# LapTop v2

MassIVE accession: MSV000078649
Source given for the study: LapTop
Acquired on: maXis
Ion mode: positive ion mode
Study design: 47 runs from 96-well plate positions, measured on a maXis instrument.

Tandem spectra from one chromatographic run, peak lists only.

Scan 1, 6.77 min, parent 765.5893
{101.0638 355, 107.0863 427, 109.0709 348, 124.9962 381, 147.1161 578, 150.1385 362, 205.1256 388, 205.7754 368, 217.1923 414, 242.1905 381, 341.2197 362, 379.2084 513, 507.4124 388, 695.4615 362, 705.4083 539, 762.5090 408, 763.4702 999, 763.5297 447}

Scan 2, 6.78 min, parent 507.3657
{119.0853 335, 122.0568 360, 128.0539 305, 133.0937 317, 150.0557 347, 155.0860 323, 173.1330 311, 183.1379 335, 185.9308 298, 197.0776 292, 209.0718 469, 249.1471 305, 250.0330 317, 289.1962 305, 293.1425 292, 314.1732 506, 465.3337 725, 505.3413 999}

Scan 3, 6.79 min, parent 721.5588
{97.0286 261, 125.0962 308, 243.0887 256, 249.1470 348, 249.1815 304, 280.2274 326, 307.1736 256, 331.1855 339, 352.1716 265, 411.2433 308, 419.2602 282, 519.3810 308, 699.4209 274, 717.4651 374, 718.4332 256, 718.4774 261, 718.8762 352, 719.4427 999}

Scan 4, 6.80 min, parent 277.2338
{61.0414 110, 79.9687 97, 90.8806 74, 106.0686 130, 107.0945 76, 112.1430 92, 121.0285 130, 133.0890 95, 134.0608 271, 135.0598 79, 149.0149 74, 149.0319 82, 150.0561 548, 151.0625 999, 152.0656 148, 166.0853 345, 166.1249 98, 215.0660 81}

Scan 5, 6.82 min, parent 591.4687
{107.0486 54, 317.1738 63, 411.3618 999, 412.3659 350, 413.3712 58, 589.4265 145}

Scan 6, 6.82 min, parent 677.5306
{107.0863 410, 171.0643 282, 229.1805 286, 273.1874 342, 347.1964 265, 347.2524 465, 349.2725 999, 350.2698 393, 350.7640 278, 353.2697 551, 362.2408 256, 363.2542 324, 377.1912 273, 403.2437 299, 560.3649 329, 674.4606 269, 675.3740 423, 675.4353 730}

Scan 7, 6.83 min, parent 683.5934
{231.0206 43, 353.2667 999, 354.2702 275, 680.4329 58, 680.4850 55, 681.4434 91, 681.4852 89}

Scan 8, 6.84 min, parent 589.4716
{109.1020 44, 119.0850 46, 123.1143 52, 145.1026 68, 155.0846 73, 173.1301 55, 175.1171 46, 201.1632 55, 203.1764 43, 209.0759 51, 281.0969 43, 317.1698 158, 411.3606 999, 412.3655 334, 587.3819 52}

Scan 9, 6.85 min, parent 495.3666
{157.0161 266, 167.0361 231, 169.0467 261, 183.0679 331, 189.1252 241, 216.0499 246, 237.2305 256, 240.1861 236, 240.2416 236, 245.1549 231, 277.1534 236, 314.2013 226, 323.1896 231, 414.3278 316, 465.3436 266, 492.3254 271, 493.2103 271, 493.3130 999}

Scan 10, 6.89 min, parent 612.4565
{149.0636 201, 203.0522 424, 215.0837 205, 265.1436 256, 267.1874 198, 275.1379 205, 315.1555 315, 317.1749 256, 361.2079 205, 377.2096 212, 426.8050 201, 472.2448 198, 513.3094 201, 545.3954 304, 609.0797 220, 609.3529 391, 609.3931 999, 610.4072 552}

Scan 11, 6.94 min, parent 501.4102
{69.0420 227, 125.0740 241, 125.0984 256, 145.0939 251, 161.1367 246, 171.1032 246, 198.1370 237, 207.1353 237, 221.0622 232, 231.2108 412, 245.1440 350, 251.1189 232, 255.2099 246, 311.2545 317, 317.1974 251, 444.2962 270, 499.1635 232, 499.3772 999}

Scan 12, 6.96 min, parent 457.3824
{109.0244 622, 110.1033 533, 111.0422 577, 120.0024 588, 131.0869 999, 165.1625 544, 173.1314 932, 187.1541 577, 188.1255 622, 189.1606 610, 201.1320 599, 206.1576 544, 211.1470 644, 242.1810 566, 269.2289 533, 280.1307 566, 413.0193 688, 455.3091 799}

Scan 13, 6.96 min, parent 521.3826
{107.0471 999, 115.0551 627, 121.0941 534, 185.1318 604, 195.1071 569, 199.1396 616, 201.1433 569, 229.1893 604, 239.0347 581, 267.1577 546, 275.1605 604, 311.2542 732, 313.2888 569, 326.2639 546, 455.3415 557, 483.2956 557, 518.3795 569, 519.4877 604}

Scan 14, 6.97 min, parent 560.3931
{170.9575 329, 225.0976 348, 232.8282 348, 235.1281 493, 261.1502 999, 303.2236 455, 309.2122 335, 313.2690 670, 319.1446 342, 331.2577 335, 374.1983 386, 480.3072 348, 541.3765 525, 557.3516 696, 557.3958 436, 558.0271 335, 558.3727 835, 558.4249 342}

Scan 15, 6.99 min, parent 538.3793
{119.0979 330, 146.0512 438, 163.1604 330, 239.0963 352, 294.1679 381, 321.0231 410, 342.6976 367, 412.2680 367, 443.7346 359, 457.3423 999, 477.3657 446, 499.3011 453, 513.3149 345, 535.3173 755, 535.3622 625, 535.3970 467, 536.3072 489, 536.3967 467}

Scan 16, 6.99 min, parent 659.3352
{95.0854 347, 103.0505 329, 121.0350 377, 135.0440 299, 135.1732 329, 149.0949 473, 189.0868 329, 207.1954 311, 211.0979 311, 267.2112 389, 317.1801 443, 361.2580 317, 379.3126 305, 383.1760 341, 489.3754 311, 602.2225 305, 656.4523 437, 657.4368 999}

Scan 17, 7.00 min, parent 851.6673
{47.9871 595, 97.1031 595, 109.0647 606, 123.0496 595, 133.1051 662, 135.0786 741, 149.0538 628, 227.1249 797, 283.0207 898, 392.1816 606, 439.0101 673, 487.2907 628, 511.3594 640, 725.4336 718, 794.4998 640, 808.0052 685, 847.5241 808, 849.5507 999}

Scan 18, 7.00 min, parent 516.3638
{97.0698 241, 116.0107 265, 151.1466 241, 153.0620 303, 195.1229 279, 203.1232 251, 203.1510 237, 203.1772 412, 207.1384 256, 225.1166 251, 263.2074 251, 313.2206 241, 321.1945 298, 373.7296 241, 374.2873 284, 415.3063 279, 513.3580 658, 514.3556 999}

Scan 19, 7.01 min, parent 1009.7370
{123.0408 630, 128.9669 597, 149.1388 586, 159.1263 630, 169.0882 597, 199.0985 608, 339.2024 651, 359.2588 608, 437.2036 684, 515.3494 651, 523.3207 684, 531.3210 847, 719.9008 641, 953.1015 586, 1006.6149 923, 1006.7242 641, 1007.5794 999, 1007.6799 771}

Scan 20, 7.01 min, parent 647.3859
{93.0757 203, 159.1194 222, 163.0712 229, 221.0712 323, 239.0860 293, 265.1094 364, 268.1699 237, 291.1621 263, 303.1893 270, 307.1564 207, 333.2045 244, 527.3865 999, 529.3429 394, 543.3868 331, 567.3871 282, 643.4298 319, 644.4703 285, 645.4236 263}

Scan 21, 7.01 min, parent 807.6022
{111.0827 408, 158.9633 496, 159.1188 423, 184.0734 999, 187.1560 459, 187.1845 401, 325.1998 540, 393.3166 408, 443.3163 627, 466.3128 408, 487.3325 649, 735.3987 437, 738.9719 430, 803.5254 459, 803.5430 642, 804.5137 576, 805.4881 481, 805.5329 868}

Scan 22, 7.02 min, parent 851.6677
{69.9488 269, 179.0755 277, 185.1427 242, 271.1510 401, 277.1765 246, 315.0901 246, 395.2986 242, 437.2574 246, 549.3388 383, 623.2355 246, 665.4390 255, 703.4235 273, 797.5289 304, 813.2853 273, 847.5469 396, 849.3719 260, 849.5211 260, 849.5603 999}

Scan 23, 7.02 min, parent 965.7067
{161.1039 539, 174.1312 486, 234.1258 495, 237.1110 495, 265.1421 634, 314.2188 495, 325.2205 668, 423.3089 625, 479.2969 530, 521.3467 964, 581.3152 599, 581.3832 486, 742.4783 495, 961.5703 634, 961.6371 539, 962.6451 504, 963.6003 999, 963.6478 903}

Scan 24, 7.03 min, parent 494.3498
{121.1642 447, 137.0670 517, 169.0611 579, 170.0539 438, 189.1662 447, 201.1547 473, 202.9751 430, 239.0871 430, 243.1197 421, 305.2180 438, 309.2753 684, 327.3030 438, 376.2323 456, 381.2749 999, 457.3170 447, 491.3261 631, 492.3467 920, 492.4553 570}

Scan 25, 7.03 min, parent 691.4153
{103.0626 278, 123.0429 278, 142.9375 411, 195.0599 282, 209.1163 328, 221.0790 301, 239.0796 342, 391.2584 370, 393.2277 310, 548.3709 305, 571.4152 999, 572.4161 615, 631.4322 310, 687.4600 310, 688.4733 435, 689.3785 287, 689.4346 989, 689.4782 472}

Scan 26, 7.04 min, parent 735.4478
{228.1279 194, 250.1555 194, 261.3169 208, 273.2705 194, 287.1806 194, 365.1387 212, 403.2135 198, 455.3290 233, 477.3547 222, 538.4527 233, 547.3684 233, 556.4501 240, 615.4390 999, 616.4506 222, 672.4305 304, 732.5103 272, 733.4567 544, 733.4890 533}

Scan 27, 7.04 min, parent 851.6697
{94.0798 648, 165.0603 692, 175.1235 648, 175.9913 648, 191.1004 648, 335.2181 659, 345.1944 813, 367.2263 780, 381.1882 758, 431.2610 813, 495.3367 703, 505.3388 648, 507.3749 802, 517.2512 813, 622.4102 703, 781.4982 659, 849.4827 856, 849.5580 999}

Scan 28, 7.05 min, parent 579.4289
{93.0660 169, 181.1223 175, 207.1038 179, 227.1222 175, 267.1239 228, 277.1433 185, 287.1603 172, 313.2755 314, 315.2771 175, 323.1480 331, 342.1898 175, 351.2802 172, 440.6653 172, 535.3756 172, 575.8916 212, 576.3914 235, 577.3702 311, 577.4118 999}

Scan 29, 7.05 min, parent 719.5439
{97.1010 918, 123.0782 495, 133.1142 531, 135.1177 513, 150.1373 504, 157.1057 522, 184.1115 549, 328.1741 495, 366.1487 513, 414.2112 621, 419.2391 657, 478.3351 522, 588.9062 684, 650.3871 549, 715.4457 675, 716.5479 513, 717.4667 999, 717.5181 666}

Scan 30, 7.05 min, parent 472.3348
{58.9650 395, 109.0988 419, 125.0675 387, 163.1152 379, 177.1275 403, 201.1456 878, 213.1107 379, 217.1021 999, 245.1547 411, 287.1637 387, 329.3206 419, 365.1258 451, 398.2454 379, 430.2127 427, 437.3555 467, 457.3707 500, 469.3078 572, 470.6508 419}

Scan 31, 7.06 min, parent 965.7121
{171.1187 698, 239.2377 903, 267.0863 780, 291.1810 821, 314.1800 725, 330.2090 972, 347.0967 698, 361.0865 903, 381.2033 698, 423.2376 999, 477.3353 807, 509.3669 958, 514.2661 739, 817.4814 725, 896.5396 725, 961.6314 958, 963.5458 903, 963.5996 849}

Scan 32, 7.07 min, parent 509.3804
{95.0855 202, 113.0652 211, 113.0948 237, 121.1029 220, 131.0938 233, 198.9945 228, 218.2124 207, 224.8957 207, 249.0873 215, 251.1315 237, 267.1390 435, 299.2622 202, 321.2335 202, 359.7917 202, 423.3196 211, 441.9563 220, 449.3488 207, 507.3337 999}

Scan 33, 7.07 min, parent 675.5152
{105.0730 333, 131.9262 363, 147.1130 494, 157.0161 363, 217.1503 351, 301.2048 357, 323.1896 369, 380.2390 393, 397.2660 387, 467.3479 363, 515.3712 583, 517.3644 387, 557.3721 345, 617.4193 339, 642.4464 547, 671.4369 506, 672.4310 363, 673.4374 999}

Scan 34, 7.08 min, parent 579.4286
{107.0833 504, 147.0816 434, 159.1187 434, 187.1131 460, 207.0953 460, 225.0389 426, 234.1015 434, 238.2208 487, 245.1314 469, 251.1284 695, 267.1133 913, 302.1166 434, 311.2578 434, 313.2188 617, 335.2365 434, 408.9358 556, 465.3124 452, 577.3997 999}

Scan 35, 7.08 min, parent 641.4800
{115.9763 298, 133.0982 471, 173.1355 314, 213.1049 387, 219.1463 345, 305.2285 309, 347.2151 398, 365.1434 303, 437.3350 544, 455.3544 361, 468.3587 314, 545.3538 298, 577.3865 298, 606.4078 366, 606.8961 387, 638.4420 586, 639.4396 999, 639.9169 502}

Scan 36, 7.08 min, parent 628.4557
{94.9362 475, 107.0883 532, 147.0865 524, 165.0925 475, 181.0501 500, 186.1235 500, 317.1740 548, 347.2543 483, 389.2599 765, 421.3426 532, 425.3376 580, 448.2914 532, 505.3236 620, 611.8550 483, 625.4277 999, 625.4716 814, 626.4532 838, 626.4886 669}

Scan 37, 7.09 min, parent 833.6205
{133.0867 776, 138.0646 500, 147.1202 999, 184.0738 839, 213.0323 482, 275.1969 517, 307.1407 500, 399.6754 491, 419.2471 571, 552.3066 535, 575.8917 491, 663.4214 508, 692.8622 553, 751.5438 535, 830.5184 517, 831.3387 508, 831.4389 553, 831.5417 687}

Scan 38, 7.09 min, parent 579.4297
{117.0689 366, 135.1339 420, 140.0508 340, 145.0412 406, 145.0996 386, 235.1797 340, 262.1726 346, 262.2821 353, 267.1221 440, 273.0436 360, 319.1127 400, 333.7816 420, 356.9306 386, 415.2046 406, 483.3516 480, 561.3784 620, 563.3480 346, 577.4033 999}

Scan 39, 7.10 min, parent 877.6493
{77.9946 215, 124.0863 215, 184.0770 219, 209.1323 263, 212.0872 219, 247.9368 239, 261.2236 219, 273.1291 215, 283.0203 378, 284.1322 223, 297.9865 239, 301.1736 231, 311.1525 219, 473.3250 326, 509.3329 231, 717.4299 227, 874.5673 402, 875.5526 999}

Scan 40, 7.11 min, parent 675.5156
{92.0559 299, 123.1223 333, 125.0940 350, 198.1342 310, 223.1307 362, 328.8517 322, 337.1010 327, 401.2371 563, 401.3015 316, 402.2350 396, 406.2258 362, 427.3715 356, 431.2238 310, 431.2734 373, 434.2685 437, 606.4218 350, 607.3939 322, 673.4475 999}

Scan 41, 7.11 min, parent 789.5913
{131.0870 521, 184.0737 778, 277.1500 813, 313.2185 521, 339.1253 566, 505.3140 521, 507.2722 848, 507.3315 716, 508.2750 627, 519.3216 557, 521.3439 619, 531.3602 681, 719.4468 548, 728.4946 610, 785.5471 539, 786.0650 999, 786.5474 999, 787.0558 990}

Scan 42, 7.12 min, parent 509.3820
{109.1020 266, 119.0828 266, 123.1135 255, 129.0775 266, 135.1108 293, 173.0884 250, 195.0650 272, 197.0779 999, 211.2135 261, 249.2254 266, 278.7878 250, 313.2729 755, 313.3312 288, 396.2084 261, 465.3124 293, 506.3600 266, 507.3354 358, 507.3696 472}

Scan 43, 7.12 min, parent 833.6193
{165.0987 488, 165.1370 503, 184.0746 999, 190.8190 436, 209.9957 458, 359.1808 534, 391.2249 534, 450.2682 436, 504.3394 428, 507.3428 556, 541.3463 541, 551.2867 541, 573.4709 534, 662.4774 443, 829.5775 466, 830.5179 894, 830.5995 436, 831.5490 503}

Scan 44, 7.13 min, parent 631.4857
{139.0853 419, 145.1002 552, 183.1100 433, 331.1831 699, 331.2057 566, 337.2119 412, 359.2206 454, 389.2515 517, 417.5013 496, 447.2838 426, 448.2987 545, 570.3837 461, 587.3392 678, 589.3382 999, 621.4293 433, 628.4062 426, 629.4022 685, 629.4444 482}

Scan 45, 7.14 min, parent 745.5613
{105.0649 525, 131.0552 466, 143.0794 466, 163.0712 474, 199.1013 508, 233.0774 576, 261.1500 525, 319.1876 457, 409.0849 474, 419.2361 999, 463.2511 779, 463.2653 822, 464.2462 644, 501.2988 686, 679.4708 593, 681.5030 474, 742.4429 508, 743.5005 610}

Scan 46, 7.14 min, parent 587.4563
{133.1029 161, 148.1617 213, 156.1776 175, 174.9642 168, 211.0894 172, 248.2377 172, 249.7942 175, 265.1072 179, 317.1747 326, 345.2058 216, 411.3645 165, 449.3365 179, 532.5089 168, 570.6882 168, 584.2786 189, 584.3793 999, 584.8847 453, 585.3754 694}

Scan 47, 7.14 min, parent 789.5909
{143.0876 183, 163.1144 201, 184.0738 305, 237.1204 219, 239.1427 172, 241.1735 172, 274.2117 177, 323.1433 189, 375.2150 180, 381.2410 177, 491.3133 192, 567.3550 172, 589.3428 402, 785.5418 633, 786.0529 999, 786.5530 402, 786.6183 177, 787.0487 506}

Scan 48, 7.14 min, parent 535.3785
{123.1166 397, 171.1007 318, 211.0886 450, 221.0565 351, 225.1792 331, 231.1415 344, 237.1755 337, 258.0900 417, 263.1591 324, 266.1644 351, 281.1438 417, 305.1305 324, 336.2679 371, 415.0632 384, 475.3139 999, 476.3220 437, 532.3721 423, 533.3526 470}

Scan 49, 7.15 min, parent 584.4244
{149.1315 299, 163.1144 252, 169.9400 275, 174.0920 266, 182.1275 243, 261.1440 481, 283.1523 415, 321.1731 271, 340.3057 266, 387.3528 252, 411.2113 266, 457.4152 247, 516.3298 327, 523.3480 257, 565.4106 313, 581.5467 275, 582.3632 317, 582.4133 999}

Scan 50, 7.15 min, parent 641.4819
{95.0817 155, 143.0672 155, 155.1034 157, 175.1563 166, 178.1216 160, 197.0770 218, 331.2209 221, 365.1490 174, 433.3472 185, 438.3520 273, 453.3483 237, 522.5341 177, 531.3257 163, 625.4444 235, 637.4439 237, 638.4025 262, 638.4520 237, 639.4623 999}

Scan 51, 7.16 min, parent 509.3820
{78.8947 282, 124.1352 297, 139.1160 297, 142.0822 276, 145.0654 297, 157.0945 420, 171.1143 276, 175.1485 329, 187.1468 420, 197.0779 999, 198.0869 292, 203.2106 287, 253.1084 297, 279.1801 292, 313.2792 436, 321.2552 399, 435.3348 292, 507.3825 351}

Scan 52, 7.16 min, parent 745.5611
{70.9956 583, 107.0617 645, 107.0884 729, 147.1132 729, 184.0771 583, 205.1956 635, 235.1404 583, 366.1606 604, 413.2868 593, 427.2776 614, 445.2694 999, 455.2871 676, 463.2489 968, 697.0309 604, 737.9995 697, 743.4724 676, 743.4965 624, 743.5128 645}

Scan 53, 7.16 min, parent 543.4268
{131.0848 313, 150.0997 261, 153.0768 313, 162.1153 297, 167.1046 287, 204.1017 292, 208.1471 266, 249.1535 246, 270.2713 251, 287.1357 287, 287.1945 527, 322.2397 287, 325.3026 302, 540.3542 553, 540.8531 666, 541.3571 999, 541.4004 282, 541.8609 328}

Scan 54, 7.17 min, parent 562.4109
{167.1425 41, 202.1150 42, 207.1042 63, 207.1375 79, 215.0663 40, 233.1170 62, 261.1477 127, 440.3529 60, 473.3841 48, 559.4163 999, 560.3548 81, 560.4191 479}

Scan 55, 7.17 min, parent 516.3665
{147.1172 300, 174.1278 284, 175.1104 541, 199.1098 375, 202.1226 722, 230.1183 308, 248.1305 999, 249.1336 359, 257.2418 655, 261.1010 261, 344.1832 517, 400.2470 280, 404.2065 446, 456.3078 628, 457.3186 691, 475.3137 253, 497.3629 261, 513.3559 411}

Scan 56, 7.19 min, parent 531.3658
{107.0934 146, 116.0578 138, 123.0408 133, 201.1380 135, 201.1672 135, 219.0604 999, 223.0686 133, 233.1134 135, 235.0967 211, 265.1143 151, 275.0890 153, 297.2493 135, 301.2133 226, 313.2752 286, 347.2429 148, 406.2623 133, 529.2767 169, 529.3707 296}

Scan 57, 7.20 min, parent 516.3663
{95.0850 453, 109.0980 458, 119.0460 288, 134.0636 283, 191.1132 283, 239.2341 417, 248.1362 469, 250.1558 299, 257.2503 798, 266.1345 443, 344.1793 448, 404.2149 366, 457.3642 324, 477.3344 345, 492.4778 314, 513.3644 999, 514.3239 324, 514.3654 335}

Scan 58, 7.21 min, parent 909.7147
{116.0706 682, 153.0939 787, 268.1274 705, 317.1656 822, 387.2404 740, 453.3265 976, 476.3270 705, 477.3058 776, 481.3464 881, 484.3254 799, 505.3642 717, 543.3107 764, 563.3589 682, 593.3934 999, 892.6323 717, 905.5449 881, 907.5612 822, 907.6011 976}

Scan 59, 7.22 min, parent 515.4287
{149.0634 338, 157.1108 517, 161.0585 367, 173.1329 438, 180.1122 374, 181.8671 503, 206.9666 417, 227.1297 338, 239.2348 352, 245.1421 367, 267.1579 374, 272.2557 338, 314.2260 359, 340.3018 374, 426.2912 424, 439.0015 446, 454.5499 367, 513.3596 999}

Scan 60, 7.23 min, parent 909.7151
{184.0809 746, 211.1037 866, 224.0436 773, 244.0259 746, 385.2538 999, 411.3078 946, 433.3326 786, 441.2269 906, 449.2392 746, 498.4574 746, 599.4180 919, 623.3398 786, 629.4266 840, 665.4391 826, 665.5161 826, 766.5225 933, 906.6107 906, 907.5937 999}
